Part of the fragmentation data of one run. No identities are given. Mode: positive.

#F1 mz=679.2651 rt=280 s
(158.0470 37)
(176.9990 37)
(207.0547 55)
(211.9424 37)
(337.1059 521)
(337.9546 33)
(338.1022 96)
(338.1324 41)
(365.1385 1000)
(366.1426 210)
(367.1432 131)
(392.3387 37)
(528.7537 31)
(562.0474 40)
(587.0020 40)
(618.0416 33)
(618.9150 54)
(654.0963 32)

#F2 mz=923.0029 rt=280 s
(147.1172 50)
(232.9243 56)
(250.9169 61)
(319.9314 67)
(321.9333 93)
(412.4905 65)
(453.9530 80)
(543.9648 72)
(565.9612 162)
(625.3705 65)
(675.9894 54)
(677.9726 356)
(678.9781 67)
(789.9916 554)
(791.0081 93)
(804.3987 58)
(882.2902 73)
(923.0137 1000)

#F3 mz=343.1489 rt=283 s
(105.0316 198)
(163.0759 1000)
(164.0788 116)
(197.0078 43)
(215.0625 35)
(231.9884 39)
(327.2829 37)
(341.0375 39)

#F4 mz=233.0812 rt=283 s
(105.0335 162)
(117.9670 39)
(154.9411 101)
(158.0989 52)
(174.0896 82)
(179.0037 123)
(181.0462 45)
(193.9849 50)
(195.7933 73)
(197.0103 47)
(210.0733 88)
(218.0645 52)
(221.8208 54)
(233.0778 1000)

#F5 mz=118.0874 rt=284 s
(86.9135 66)
(99.9340 71)
(118.0858 1000)

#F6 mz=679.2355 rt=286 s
(118.9422 34)
(147.9186 47)
(174.9822 32)
(233.0775 39)
(336.0646 43)
(337.1050 593)
(339.1119 39)
(365.1361 1000)
(366.1366 243)
(367.0172 39)
(469.0826 32)
(536.0203 30)
(572.9377 35)
(595.5125 32)
(629.9346 34)
(677.4804 38)

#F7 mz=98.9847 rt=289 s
(80.9734 46)
(90.9500 44)
(98.9840 1000)

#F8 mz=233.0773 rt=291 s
(105.0325 87)
(118.9146 38)
(150.9818 57)
(160.9973 64)
(162.1184 35)
(167.0226 45)
(175.0283 57)
(179.0076 43)
(215.0235 113)
(233.0771 1000)

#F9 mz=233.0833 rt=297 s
(99.1176 32)
(105.0351 225)
(114.9699 47)
(136.1274 43)
(138.9276 91)
(154.9298 61)
(157.0495 73)
(168.9788 71)
(186.9062 59)
(188.9321 101)
(201.0052 32)
(209.0603 83)
(211.9438 43)
(215.0241 85)
(233.0805 1000)

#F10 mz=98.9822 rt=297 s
(80.9763 73)
(98.9838 1000)

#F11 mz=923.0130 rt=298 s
(245.9390 158)
(247.9319 240)
(248.9152 74)
(319.9321 100)
(321.9338 93)
(338.1145 101)
(339.9406 88)
(341.9335 180)
(342.9137 86)
(433.9431 95)
(453.9485 85)
(454.9318 86)
(565.9576 273)
(677.9849 288)
(678.9792 117)
(789.9929 542)
(790.9916 152)
(923.0157 1000)

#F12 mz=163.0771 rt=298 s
(105.0326 616)
(121.9742 98)
(132.0231 67)
(134.0538 51)
(135.0858 57)
(161.0322 92)
(163.0753 1000)

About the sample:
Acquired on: maXis
Run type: blank
Study: Danone fermentation study
MassIVE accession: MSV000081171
